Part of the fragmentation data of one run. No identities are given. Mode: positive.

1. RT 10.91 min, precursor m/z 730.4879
74.0970	100
147.1854	15
183.1623	87
185.1594	18
218.1420	11

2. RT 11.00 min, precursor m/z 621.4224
74.0970	100
147.1856	10
183.1623	52
185.1593	15

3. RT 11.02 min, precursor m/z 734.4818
65.9857	6
74.0970	100
141.8693	5
147.1852	11
183.1619	53
185.1593	52
216.8123	34
224.8727	6
303.3291	15
308.3576	6
462.6831	6

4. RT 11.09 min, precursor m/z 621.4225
74.0970	100
147.1856	11
183.1621	60
185.1590	15

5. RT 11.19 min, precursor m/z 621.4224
74.0970	100
147.1859	11
183.1623	53
185.1590	13

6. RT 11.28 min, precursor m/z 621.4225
74.0970	100
147.1856	11
183.1621	55
185.1593	14

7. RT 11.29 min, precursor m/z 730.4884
74.0970	95
147.1856	15
183.1623	100
185.1595	19
218.1504	9
292.2265	5
403.2914	3

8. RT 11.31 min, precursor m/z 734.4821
74.0970	100
86.9566	6
147.1853	13
183.1623	45
185.1591	43
192.1787	5
197.8216	5
222.1205	10
506.4734	5

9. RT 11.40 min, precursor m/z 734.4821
55.9358	5
74.0970	100
129.9588	6
145.8117	6
147.1854	11
183.1624	60
185.1593	47
216.7913	20
216.8184	24
303.3235	12
475.8671	8
559.1967	6
625.1062	7

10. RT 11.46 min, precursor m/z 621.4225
74.0970	100
147.1855	10
183.1620	61
185.1596	14
216.7690	10
303.3336	3

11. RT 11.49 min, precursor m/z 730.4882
74.0970	100
147.1853	13
183.1623	97
185.1592	21
292.2283	7
403.2906	3

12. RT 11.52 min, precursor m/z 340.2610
52.9950	3
57.0705	14
74.0970	100
98.9844	40

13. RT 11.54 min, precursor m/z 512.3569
55.9491	6
74.0970	100
89.0602	7
183.1619	25
224.0646	6

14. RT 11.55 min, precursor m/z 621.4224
74.0970	100
147.1855	11
183.1623	61
185.1595	13

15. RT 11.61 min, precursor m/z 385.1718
57.0705	10
74.0970	100
92.0545	4
183.2176	4
216.8074	33
303.3246	9
367.0518	4

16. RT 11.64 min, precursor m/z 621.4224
74.0970	100
147.1855	10
183.1623	60
185.1594	12
303.3351	3

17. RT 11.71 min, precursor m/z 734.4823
74.0970	100
130.1598	5
147.1856	18
183.1625	45
185.1591	33
216.8086	40
262.2258	5
303.3053	6
303.3376	9

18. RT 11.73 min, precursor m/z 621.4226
74.0970	100
147.1856	11
183.1624	53
185.1597	12
303.3242	4

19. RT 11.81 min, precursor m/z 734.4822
74.0970	100
147.1856	10
176.9937	5
183.1625	51
185.1594	54
198.7965	5
218.9158	18
224.1620	5
303.3290	6
341.9310	5

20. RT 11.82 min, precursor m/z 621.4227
74.0970	100
147.1857	9
183.1623	56
185.1592	14

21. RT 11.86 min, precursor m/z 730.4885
74.0970	100
147.1855	14
183.1623	87
185.1591	18
292.2267	4
294.2271	4

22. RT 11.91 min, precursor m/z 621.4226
74.0970	100
147.1854	11
183.1623	63
185.1589	13

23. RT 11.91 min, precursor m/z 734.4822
74.0970	100
87.9216	5
147.1852	12
153.1752	5
183.1620	54
185.1592	58
222.0709	6

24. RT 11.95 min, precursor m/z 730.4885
74.0970	100
147.1857	14
183.1624	94
185.1592	18
292.2273	6
303.3446	4
401.2937	3

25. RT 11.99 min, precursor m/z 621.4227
74.0970	100
147.1857	11
183.1623	54
185.1592	11
218.7931	6

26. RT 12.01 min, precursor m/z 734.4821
74.0970	100
147.1856	16
178.8488	5
183.1620	45
185.1592	49
224.1368	7

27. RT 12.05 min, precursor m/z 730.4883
74.0970	100
147.1854	14
183.1622	89
185.1592	17
219.1530	7
292.2265	4

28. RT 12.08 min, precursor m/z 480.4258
57.0707	8
74.0970	100
123.8502	6
141.1525	6
188.0385	6
195.9092	5
303.3362	9
427.0008	6

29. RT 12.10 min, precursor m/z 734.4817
74.0970	100
147.1857	11
152.9515	5
183.1621	49
185.1592	51
221.7740	5

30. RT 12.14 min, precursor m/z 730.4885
74.0970	100
147.1854	14
183.1623	82
185.1591	19
216.7528	11
216.7783	3
292.2288	5
303.3195	4

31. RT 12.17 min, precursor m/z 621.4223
74.0970	100
147.1853	8
183.1622	49
185.1591	11
218.1586	8

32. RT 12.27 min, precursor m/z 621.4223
74.0970	100
147.1857	9
183.1622	55
185.1595	13
218.1632	8

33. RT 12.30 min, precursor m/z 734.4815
74.0970	100
147.1849	14
166.1681	5
177.0318	5
183.1623	53
185.1592	45
329.3650	6
572.3268	6

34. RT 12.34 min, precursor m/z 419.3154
57.0706	44
71.0861	89
85.1017	47
149.0234	100
168.8003	5
295.7163	5
303.3491	6
351.1998	5

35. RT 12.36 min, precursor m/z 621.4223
74.0970	100
147.1855	11
183.1622	56
185.1593	12
218.1531	7

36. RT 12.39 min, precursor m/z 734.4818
74.0970	100
147.1854	10
183.1626	54
185.1594	45
216.8036	26
216.8299	15
303.3172	10
339.2284	7
486.0450	7

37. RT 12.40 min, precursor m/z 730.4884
74.0970	100
147.1855	16
183.1623	88
185.1587	17
292.2270	6
401.2960	3

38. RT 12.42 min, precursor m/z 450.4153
57.0706	11
68.9850	6
74.0970	100
144.1456	5
174.0967	6
201.9020	6
302.9030	6
303.3220	12
446.9134	8

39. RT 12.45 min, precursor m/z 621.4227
74.0970	100
147.1858	11
183.1623	55
185.1590	15
218.1706	6

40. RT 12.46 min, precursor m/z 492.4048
57.0705	10
57.8879	5
74.0970	100
88.0534	5
224.1320	10
239.2403	6

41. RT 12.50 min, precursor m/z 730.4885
74.0970	100
147.1857	12
183.1622	91
185.1590	19
292.2281	6
294.2264	3
403.2912	3
581.6608	3

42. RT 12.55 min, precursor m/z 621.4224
74.0970	100
147.1856	9
183.1622	55
185.1588	12

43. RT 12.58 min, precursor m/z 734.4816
74.0970	100
147.1857	15
182.0864	6
183.1624	50
185.1588	47
341.6986	5
353.0911	6
613.2689	6

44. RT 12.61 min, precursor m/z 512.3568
74.0970	100
93.1311	6
183.1622	22
185.1589	12
198.9799	6
218.1108	13
218.1357	14

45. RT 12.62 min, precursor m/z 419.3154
57.0706	51
71.0861	93
85.1016	46
148.1881	5
149.0235	100
239.8813	5

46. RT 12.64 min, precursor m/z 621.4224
74.0970	100
147.1855	11
183.1623	59
185.1590	12

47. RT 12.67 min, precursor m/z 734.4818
58.9522	5
74.0970	100
147.1854	12
183.1622	46
185.1588	51
216.8169	45
303.3228	12
610.1501	6

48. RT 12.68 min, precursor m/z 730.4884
74.0970	100
147.1854	15
183.1623	89
185.1592	19
292.2296	5
401.2943	4

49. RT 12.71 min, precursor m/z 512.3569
74.0970	100
112.0658	6
141.8401	6
166.8929	6
183.1614	31
185.1590	12
303.3350	13

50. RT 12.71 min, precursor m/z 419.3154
57.0706	43
71.0862	78
85.1016	41
145.8989	4
149.0234	100
208.0927	4

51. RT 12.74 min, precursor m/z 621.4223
74.0970	100
147.1854	14
183.1621	55
185.1588	16

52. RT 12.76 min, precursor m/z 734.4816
61.0227	5
74.0970	100
147.0216	5
147.1855	14
183.1622	51
185.1595	64
303.3101	9
303.3438	9
504.8806	6

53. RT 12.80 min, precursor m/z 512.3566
74.0970	100
95.0058	5
147.1855	11
183.1621	23
185.1577	6
222.0812	6
222.7573	11

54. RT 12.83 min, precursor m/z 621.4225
74.0970	100
147.1856	11
183.1622	54
185.1589	14

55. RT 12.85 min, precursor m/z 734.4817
65.8955	5
74.0970	100
147.1853	10
183.1628	46
185.1592	54
224.1456	7
294.2245	5
427.7729	6
633.9983	6

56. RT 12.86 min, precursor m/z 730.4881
74.0970	100
147.1856	14
183.1622	95
185.1592	19
292.2262	5
294.2249	4
303.3258	6

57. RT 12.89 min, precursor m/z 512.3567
67.0044	6
68.0140	8
74.0969	100
75.0547	5
94.9795	7
147.1853	9
179.9535	7
183.1615	24
185.1588	10
224.1447	10
261.3250	6

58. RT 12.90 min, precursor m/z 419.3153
57.0705	43
71.0861	88
85.1016	40
86.0181	4
88.9400	4
114.1049	4
149.0233	100
303.3470	6

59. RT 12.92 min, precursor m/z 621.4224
74.0970	100
147.1852	9
183.1623	51
185.1590	13
216.7787	10
303.3401	3

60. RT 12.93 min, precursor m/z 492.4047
57.0706	13
74.0970	100
275.3228	4
303.3184	8
477.3816	4

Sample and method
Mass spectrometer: Q Exactive HF
Preparation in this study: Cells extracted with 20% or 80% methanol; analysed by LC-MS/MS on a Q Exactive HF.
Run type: pooled QC
Study: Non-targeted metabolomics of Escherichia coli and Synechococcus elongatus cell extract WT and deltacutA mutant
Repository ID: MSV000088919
